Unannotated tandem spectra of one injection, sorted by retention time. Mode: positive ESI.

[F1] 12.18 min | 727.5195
**above 20% of base peak** 685.4359, 686.4382
**5-20%** 687.4405
**below 5%** 688.4416

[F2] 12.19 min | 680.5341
**above 20% of base peak** 495.2642, 496.2632, 551.3244, 607.3891, 663.4513, 664.4561
**5-20%** 439.2024, 440.2008, 441.2082, 552.3338, 553.3378, 665.4604, 677.4252
**below 5%** 117.0890, 135.0020, 158.9621, 219.1693, 294.3018, 305.1562, 311.3009, 312.2953, 318.1597, 327.0767, 341.1258, 362.9218, 383.1414, 439.2705, 456.9208, 481.6743, 490.8447, 497.2644, 504.9591, 515.8920, 581.4217, 642.4889, 678.4045

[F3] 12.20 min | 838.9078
**above 20% of base peak** 173.1216, 227.0075, 567.0324
**5-20%** 137.8283, 159.0035, 160.1506, 174.1254, 174.1701, 176.1862, 177.1856, 200.9974, 295.0091, 369.1696, 402.0322, 431.0182, 470.0478, 499.0239, 504.4680, 507.4313, 507.9348, 525.4162, 536.7115, 538.0474, 568.0259, 570.0203, 635.0352, 636.0348, 643.4969, 685.6112, 686.6096, 703.0363, 771.0429, 771.6775
**below 5%** 227.0418, 230.0201, 714.5852

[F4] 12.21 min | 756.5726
**above 20% of base peak** 94.0887, 685.6066, 686.6099, 711.5572, 712.5588
**5-20%** 73.0694, 95.0909, 159.0029, 227.0067, 269.0367, 287.1743, 299.2023, 308.0480, 317.1360, 325.1342, 356.0396, 420.3586, 432.0252, 433.0317, 440.7143, 467.9221, 475.0519, 495.3998, 523.2927, 531.4639, 556.9211, 663.6159, 685.6937, 687.6111, 688.6232, 696.5153, 711.6888, 712.6531, 713.5614, 753.9908, 754.6056

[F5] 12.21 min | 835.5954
**above 20% of base peak** 173.1205, 227.0076, 567.0311
**5-20%** 159.0048, 171.1030, 176.1903, 229.0147, 295.0104, 363.0188, 431.0179, 499.0196, 568.0122, 635.0313, 685.6243, 703.0371, 771.0377
**below 5%** 127.9359, 137.9896, 155.9550, 175.1280, 177.1818, 177.2088, 222.0350, 228.0156, 257.0215, 258.0242, 266.0255, 364.0182, 441.3997, 448.0094, 491.0509, 605.1979, 606.0648, 613.4832, 634.0837, 831.2289

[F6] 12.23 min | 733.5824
**above 20% of base peak** 159.0049, 163.0735, 193.0937, 223.1173, 227.0061, 277.2084, 363.0141, 431.0200, 439.3108, 459.3831, 491.4134, 495.3870, 551.4658, 552.4746, 561.5187, 567.0247, 607.5400, 609.5436, 612.9418, 663.6179, 664.6159, 687.6085, 688.6119, 689.6229, 699.6660, 729.6476, 731.6114, 731.6585
**5-20%** 151.1829, 181.0946, 227.0353, 249.1688, 252.1375, 295.1522, 535.4697, 686.5994

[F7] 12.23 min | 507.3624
**above 20% of base peak** 133.1123, 149.0397, 164.0444, 166.0540, 171.0975, 174.9822, 216.9518, 226.1666, 243.1746, 254.2083, 260.1827, 299.1432, 333.3235, 339.3344, 368.9548, 375.2889, 410.2878, 423.0672, 437.0488, 437.3397, 438.3509, 439.2607, 441.4047, 442.4154, 469.4475, 496.4447, 497.4473, 503.4082, 504.9543, 505.3971, 505.4434

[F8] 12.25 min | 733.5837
**above 20% of base peak** 193.0450, 226.9540, 277.1417, 307.1551, 362.9279, 430.9139, 495.2678, 663.4531, 664.4644, 689.4424, 715.5159, 729.4640, 731.5322
**5-20%** 158.9622, 209.0693, 221.1147, 249.1109, 278.1346, 309.1027, 319.2572, 321.1300, 321.2405, 355.9430, 361.1652, 419.2587, 431.9387, 478.2824, 492.3151, 569.2962, 592.3992, 607.3808, 613.4550, 678.9269, 688.4438, 716.5200, 731.4210

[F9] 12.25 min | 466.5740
**above 20% of base peak** 111.0392, 129.9862, 158.9630, 172.1158, 186.0775, 226.9535, 242.2814, 254.1389, 265.9629, 266.9727, 270.1815, 292.8934, 301.1751, 349.8651, 397.1852, 401.9263, 430.9156, 437.3814, 448.4829, 463.2799, 463.7040, 463.7770, 464.3095, 464.5185

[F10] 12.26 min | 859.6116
**above 20% of base peak** 90.9740, 141.0881, 158.9605, 165.0144, 170.0909, 199.1220, 201.0720, 226.9503, 228.9528, 243.9385, 252.9255, 258.9129, 294.9369, 325.0571, 362.9234, 377.2744, 398.8128, 430.9103, 441.2941, 473.9016, 495.5727, 651.8593, 671.1464, 715.5823, 743.4093
**5-20%** 184.1027, 202.0770, 337.1936, 401.9427, 449.9927, 458.8450, 492.9140, 498.8973, 513.3277, 583.8757, 687.4617

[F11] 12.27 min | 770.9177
**above 20% of base peak** 108.0797, 158.9638, 226.9508, 362.9238, 430.9106, 498.9009, 566.8845, 702.8547
**5-20%** 93.8604, 108.1292, 113.0696, 125.1330, 132.9874, 227.9488, 227.9933, 247.9000, 293.8987, 300.9920, 410.8147, 431.9152, 432.9097, 437.3645, 441.2631, 442.2593, 469.9190, 494.5517, 497.8296, 499.9018, 556.2886, 567.8842, 634.8701, 636.8885, 664.4767, 732.4039, 767.5251, 768.5370

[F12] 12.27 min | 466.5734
**above 20% of base peak** 122.1044, 129.9848, 141.1281, 199.0953, 214.2568, 217.1118, 225.1091, 226.9470, 242.2838, 244.2853, 254.2910, 265.9615, 266.0630, 270.3187, 270.9668, 276.1601, 291.1353, 314.0978, 318.1664, 333.2697, 348.2032, 362.9369, 381.1430, 395.2205, 400.2159, 403.9151, 420.3062, 425.3716, 438.0097, 463.2898, 463.7809, 464.2971, 464.7908

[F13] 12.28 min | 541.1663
**above 20% of base peak** 133.9875, 137.1033, 138.0088, 158.9630, 173.0777, 195.0701, 198.9718, 226.9468, 265.1582, 265.9571, 282.3159, 283.3152, 286.2971, 295.0938, 319.1681, 325.0605, 335.0921, 347.1458, 399.2498, 406.9641, 441.1678, 457.2903, 476.9601, 477.7513, 481.2545, 484.2493, 496.5473, 505.1101, 507.3013, 523.2616, 537.5748, 538.3483, 538.5318, 538.5898, 539.3102, 539.6078

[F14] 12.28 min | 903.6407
**above 20% of base peak** 226.9502, 362.9241, 566.8911, 634.8737
**5-20%** 158.9619, 187.1320, 215.1752, 218.9187, 227.9602, 245.0996, 265.9637, 269.9557, 294.9398, 311.2935, 326.8963, 351.1203, 382.3715, 427.3602, 430.9127, 449.1739, 469.2950, 475.9525, 494.5651, 532.2438, 609.3070, 633.0760, 636.8727, 684.4177, 702.8569, 770.8625, 771.3354, 771.4404, 771.8588, 825.5801, 901.7931, 902.0560

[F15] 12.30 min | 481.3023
**above 20% of base peak** 141.1254, 144.9976, 199.2268, 226.9485, 254.2428, 254.2841, 267.1052, 278.2764, 311.9320, 331.1834, 397.1364, 412.2183, 441.2984, 442.3095, 459.2059, 465.4567, 475.3871, 478.4985, 479.2544, 479.8008

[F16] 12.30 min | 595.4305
**above 20% of base peak** 158.9599, 195.0584, 226.9501, 228.1309, 228.2301, 239.1555, 253.8971, 254.2809, 259.1203, 268.3017, 282.3139, 283.3245, 312.3644, 320.8765, 338.3445, 362.9207, 364.1690, 372.1522, 388.8609, 423.2597, 429.3153, 456.9190, 482.5312, 492.3295, 492.5518, 522.5914, 525.2809, 527.2322, 527.4150, 538.5924, 555.4404, 566.2668, 592.3886, 592.8801, 593.2678, 593.8301

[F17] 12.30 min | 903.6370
**above 20% of base peak** 158.9644, 226.9498, 362.9254, 430.9130, 702.8652, 885.5435
**5-20%** 129.9867, 227.9585, 229.0033, 235.9324, 242.1714, 265.9632, 294.9398, 295.0828, 311.2962, 341.0657, 342.1506, 345.0127, 363.0989, 363.9357, 420.8928, 456.8127, 486.9271, 494.5661, 500.8993, 523.5789, 566.8807, 587.2733, 634.8757, 770.8526, 771.4857, 772.8816, 828.5308, 886.5595, 887.5726, 899.8021

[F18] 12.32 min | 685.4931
**above 20% of base peak** 683.4330
**5-20%** 158.9618, 185.0743, 197.9905, 226.9509, 227.9481, 243.9277, 256.9728, 265.9589, 271.0721, 294.9394, 325.0604, 330.2505, 360.0274, 362.9214, 363.9343, 401.9326, 409.1747, 466.5401, 469.9225, 494.5627, 498.8909, 522.5992, 524.5958, 561.1610, 561.3920, 576.9098, 608.9041, 617.4033, 617.4676, 682.9398
**below 5%** 155.0673, 345.2278, 566.8828, 597.3228, 682.7111

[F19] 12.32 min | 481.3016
**above 20% of base peak** 111.1166, 135.0929, 141.1210, 200.0988, 214.1140, 271.1600, 413.2621, 441.2977, 442.2926, 478.3381, 479.2484, 479.3394, 479.4662
**5-20%** 305.1730, 343.2785, 344.2045, 363.1793, 376.2059, 413.2095, 450.7439, 478.5041, 479.2839, 479.5011

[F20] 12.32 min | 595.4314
**above 20% of base peak** 135.0028, 158.9551, 158.9727, 171.0757, 216.9270, 226.9494, 227.9541, 240.2651, 252.8746, 254.2814, 256.9697, 265.9720, 268.3055, 282.3048, 289.1829, 294.9331, 298.1712, 362.9278, 461.3627, 464.5295, 507.5683, 525.2891, 526.2942, 530.3448, 532.3492, 547.2722, 552.3063, 552.6010, 563.3455, 564.3141, 587.4143, 592.4744, 593.2739, 593.3359, 593.3896, 593.8750

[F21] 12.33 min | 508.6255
**above 20% of base peak** 111.0411, 204.1412, 218.0010, 226.9550, 240.2744, 245.1069, 256.2970, 282.3179, 284.3241, 309.1555, 309.2920, 311.9397, 350.8853, 371.1556, 391.1879, 417.2398, 422.4422, 437.2408, 438.2363, 438.3885, 450.4989, 453.8033, 462.2863, 471.8069, 475.8090, 482.3331, 487.8199, 493.5564, 503.5819, 505.2891, 505.5194, 505.7812, 506.5737

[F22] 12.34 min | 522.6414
**above 20% of base peak** 270.3159, 271.3184, 520.5803

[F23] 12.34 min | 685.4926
**above 20% of base peak** 226.9514, 683.4333
**5-20%** 129.9896, 149.0928, 158.9654, 221.0825, 265.9627, 271.0804, 293.9505, 294.9202, 294.9490, 325.0629, 333.9937, 444.4055, 461.2444, 469.9300, 520.5853, 521.2665, 522.6066, 530.1172, 555.3563, 566.9213, 580.6213, 641.4611, 681.4605, 682.3512, 683.3304, 683.5112
**below 5%** 259.1247, 345.9131, 352.8346, 375.2235, 430.9291, 551.3216, 596.7459, 683.5622

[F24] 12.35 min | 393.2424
**above 20% of base peak** 158.9641, 166.0874, 226.9518, 234.8376, 326.9366, 376.2186, 390.1750, 390.3315, 391.1930, 391.2858

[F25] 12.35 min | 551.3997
**above 20% of base peak** 156.0728, 158.9672, 165.0658, 183.1148, 186.0778, 199.1074, 200.9616, 209.0409, 227.2553, 228.9565, 252.2713, 282.0179, 282.3216, 284.3383, 284.9661, 298.3163, 311.1082, 336.9312, 359.2021, 413.1986, 414.2549, 417.2410, 457.2786, 463.2550, 464.5221, 465.3823, 481.2581, 482.2601, 483.2768, 492.3452, 506.5706, 507.3636, 548.4100, 549.3461, 549.5915, 549.6596

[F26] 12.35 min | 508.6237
**above 20% of base peak** 129.8377, 144.0390, 155.0776, 199.0901, 217.1006, 226.2485, 226.9627, 241.0035, 256.3041, 265.9576, 270.3171, 272.7884, 309.1074, 318.7886, 327.1874, 353.0514, 375.1926, 392.8910, 424.9418, 437.2270, 438.2214, 438.4981, 439.2443, 441.2908, 445.2532, 455.2088, 466.5328, 468.3138, 485.0695, 505.3109, 505.3468, 505.5164, 505.5947, 506.3019

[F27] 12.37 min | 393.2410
**above 20% of base peak** 158.9621, 166.0925, 195.9050, 204.0760, 207.1005, 220.9552, 226.9471, 324.2688, 354.1700, 364.7518, 384.6948, 391.1455, 391.1844, 391.1950, 391.2070

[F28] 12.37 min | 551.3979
**above 20% of base peak** 129.9926, 137.1152, 186.0858, 197.9712, 209.0351, 223.0275, 226.9563, 254.2837, 256.2690, 282.2784, 282.3219, 284.2979, 336.1494, 351.0501, 371.2293, 383.1430, 464.5227, 465.5166, 481.0154, 481.2654, 482.2664, 485.1176, 485.2959, 486.3524, 504.2588, 505.4290, 508.5453
**5-20%** 184.8853, 284.0027, 323.0159, 483.2611, 485.2447, 503.2393, 548.3699, 549.6453

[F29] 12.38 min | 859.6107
**above 20% of base peak** 191.1880, 226.9520, 352.8942, 362.9294, 401.9331, 430.9125, 441.3027, 466.5326, 494.5613, 660.8088
**5-20%** 148.9835, 174.9548, 190.9295, 200.9474, 243.9486, 253.0650, 270.9739, 271.2130, 309.1317, 311.9334, 315.1573, 333.9463, 339.3459, 396.9121, 406.3188, 407.2419, 507.1437, 523.6586, 537.9200, 702.8497, 721.9261, 725.8395, 728.4741, 770.8340, 819.8230, 857.7576

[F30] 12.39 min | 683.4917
**above 20% of base peak** 144.0008, 147.0686, 149.0540, 158.9628, 159.9648, 209.1445, 226.9483, 243.9470, 265.9650, 273.1993, 284.2980, 295.1321, 304.9618, 315.1786, 380.0064, 396.8250, 430.9082, 479.1974, 480.9020, 495.2534, 512.9589, 512.9904, 546.7430, 613.3423, 621.0839, 653.4146, 660.7391, 665.4069, 680.4457, 680.5933, 680.8995, 681.3351, 681.5385
**5-20%** 294.9229, 418.9620, 566.9028

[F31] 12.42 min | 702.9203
**above 20% of base peak** 158.9652, 226.9511, 362.9235, 430.9153, 498.8979, 701.3959
**5-20%** 133.0816, 218.9128, 223.1936, 226.2181, 227.2188, 228.9528, 266.1604, 268.0824, 271.0750, 276.1767, 294.9380, 310.0065, 331.0975, 333.9531, 364.9222, 387.9794, 401.2204, 401.9405, 431.9218, 437.8058, 447.2152, 496.8490, 500.9513, 566.8901, 569.8775, 575.4200, 634.8835, 637.3591, 662.5343, 670.4349

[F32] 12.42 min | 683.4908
**above 20% of base peak** 107.9762, 136.1126, 158.9565, 163.0470, 226.9561, 227.9603, 228.9708, 232.9716, 252.9602, 273.1264, 305.1454, 326.0623, 362.9142, 363.9346, 396.0121, 407.7915, 414.2703, 430.9135, 488.2598, 495.2625, 495.8472, 496.2682, 499.9408, 522.5865, 523.5967, 566.9031, 567.8937, 582.7365, 597.3220, 645.4775, 654.6907, 665.4461, 679.4141, 680.3843, 680.6958, 681.4135

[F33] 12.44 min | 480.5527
**above 20% of base peak** 107.0087, 139.0745, 158.9640, 172.0924, 186.1861, 226.9554, 228.2322, 249.1518, 256.2644, 257.2923, 298.3056, 327.1665, 345.9092, 396.1585, 413.0119, 413.1939, 417.3745, 420.2250, 433.7934, 436.4789, 441.2953, 442.3267, 443.2939, 454.1347, 472.9709, 478.2910, 478.5269

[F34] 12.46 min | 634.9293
**above 20% of base peak** 158.9632, 226.9514, 362.9241, 430.9111, 569.3118
**5-20%** 120.9791, 185.8956, 227.9550, 227.9783, 271.8980, 282.3282, 294.9337, 296.9907, 311.2972, 363.0697, 363.9294, 401.9315, 415.1902, 431.9208, 445.4035, 451.2176, 481.2591, 489.3245, 498.9014, 499.8922, 501.3968, 502.9307, 509.2378, 529.3285, 532.8777, 550.6060, 566.8829, 617.4064, 631.5823, 632.6158, 633.3691

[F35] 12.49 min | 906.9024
**above 20% of base peak** 226.9493, 362.9215, 430.9130, 634.8774, 770.8524, 903.5659, 904.5609
**5-20%** 158.9574, 187.1398, 223.0208, 227.9508, 242.9308, 265.9613, 294.9376, 305.1761, 364.9271, 441.3018, 460.2303, 493.2565, 494.5608, 498.9046, 505.2339, 520.2427, 533.2593, 566.8638, 587.9539, 594.3011, 606.2744, 620.3082, 636.2911, 702.8731, 703.3452, 838.8257, 839.8417, 903.6509, 904.3270

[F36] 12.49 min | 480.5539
**above 20% of base peak** 129.9891, 137.1310, 144.1412, 158.9867, 172.1651, 172.9414, 197.9740, 209.0372, 209.1120, 226.9515, 228.2333, 242.2459, 243.9367, 256.2611, 256.2968, 277.9083, 284.2935, 290.9312, 292.2325, 304.9738, 310.3143, 362.9135, 374.1859, 392.8302, 398.9788, 441.2941, 442.3145, 444.7855, 477.2766, 477.5331, 478.3282, 478.5294, 478.9473

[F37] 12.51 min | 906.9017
**above 20% of base peak** 158.9603, 226.9510, 634.8704, 903.5598, 904.5699
**5-20%** 150.1244, 265.9612, 294.9394, 333.9456, 362.9258, 363.1794, 430.9063, 441.3140, 459.2231, 474.2348, 492.2515, 493.2696, 494.5636, 495.5651, 498.9077, 505.2358, 519.2520, 521.2504, 546.2393, 548.2897, 566.8856, 576.2792, 606.2800, 608.8781, 635.8795, 636.2820, 702.8563, 770.8536, 771.8596, 838.8252, 861.2033

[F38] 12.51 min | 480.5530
**above 20% of base peak** 107.9720, 127.0411, 129.9848, 158.9618, 200.2030, 216.9183, 217.1029, 226.9448, 228.2367, 242.2865, 252.8778, 255.9118, 256.2573, 257.2666, 285.3181, 298.9861, 317.1060, 343.2270, 397.1809, 435.3152, 441.2955, 457.2689, 460.4529, 477.1686, 477.2686, 478.2646, 478.4952
**5-20%** 273.1197, 294.9810, 337.1422, 430.9106, 437.2936, 442.2965, 458.9298, 478.5374

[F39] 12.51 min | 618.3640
**above 20% of base peak** 315.0558, 317.0539, 333.0671, 335.0644, 521.2239, 522.2266, 523.2206, 577.2820, 578.2855
**5-20%** 158.9602, 175.1124, 197.9738, 200.9498, 226.9536, 242.9374, 265.9645, 287.1023, 298.1011, 299.1004, 316.0588, 318.0631, 334.0692, 362.9240, 402.9238, 481.2697, 486.9150, 524.2253, 547.8868, 560.8548, 562.2502, 563.2456, 564.2473, 579.2809, 580.2858, 583.3271, 616.4249

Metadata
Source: Cyanobacteria
Mass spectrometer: maXis
Study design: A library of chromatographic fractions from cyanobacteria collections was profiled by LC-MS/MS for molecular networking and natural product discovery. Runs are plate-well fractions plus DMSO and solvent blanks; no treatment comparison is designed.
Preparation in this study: Cyanobacterial extracts fractionated in 96-well plates, analyzed by LC-ESI-qToF MS/MS on a maXis instrument.
Method: LC-ESI-qToF MS/MS, maXis
Dataset: Cyanobacteria
Accession: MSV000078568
